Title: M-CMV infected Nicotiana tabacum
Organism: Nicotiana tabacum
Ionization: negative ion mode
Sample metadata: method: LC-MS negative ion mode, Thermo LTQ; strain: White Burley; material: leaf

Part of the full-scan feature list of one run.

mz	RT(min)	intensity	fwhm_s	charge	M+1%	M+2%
813.7	5.87	1.8e3	2	-	-	-
326.5	5.87	1.8e3	3	-	-	-
794.7	5.87	1.4e3	9	-	-	-
489.4	5.87	1.4e3	5	-	-	-
673.1	5.87	1.3e3	5	-	-	-
683.8	5.88	4.2e3	3	-	-	-
537.5	5.88	4.0e3	2	-	-	-
420.6	5.88	3.8e3	3	-	-	-
606.7	5.88	2.6e3	4	-	-	-
609.7	5.88	2.3e3	6	-	-	-
890.1	5.88	1.9e3	2	1	69	-
434.6	5.88	1.7e3	6	-	-	-
539.7	5.88	1.7e3	5	-	-	-
494.7	5.88	1.5e3	1	-	-	-
370.5	5.88	1.2e3	9	-	-	-
210.2	5.88	9.1e2	3	-	-	-
788.0	5.88	5.1e3	6	-	-	-
688.5	5.88	4.4e3	3	-	-	-
662.8	5.88	4.2e3	16	-	-	-
477.6	5.88	3.9e3	4	-	-	-
639.5	5.88	3.8e3	7	-	-	-
633.8	5.88	3.4e3	9	-	-	-
674.8	5.88	3.4e3	4	-	-	-
485.4	5.88	2.0e3	3	-	-	-
623.9	5.88	2.0e3	7	-	-	-
801.7	5.88	1.8e3	2	-	-	-
679.5	5.88	1.7e3	3	-	-	-
387.1	5.88	1.6e3	2	-	-	-
642.7	5.88	1.6e3	8	-	-	-
509.0	5.88	1.6e3	2	-	-	-
535.7	5.88	1.6e3	7	-	-	-
933.6	5.88	1.5e3	3	-	-	-
139.1	5.88	1.5e3	10	-	-	-
816.6	5.88	1.5e3	4	-	-	-
508.2	5.88	1.4e3	4	-	-	-
729.8	5.88	1.4e3	7	-	-	-
519.6	5.89	5.2e3	29	-	-	-
317.6	5.89	4.0e3	14	-	-	-
596.7	5.89	2.5e3	6	-	-	-
619.6	5.89	1.7e3	3	-	-	-
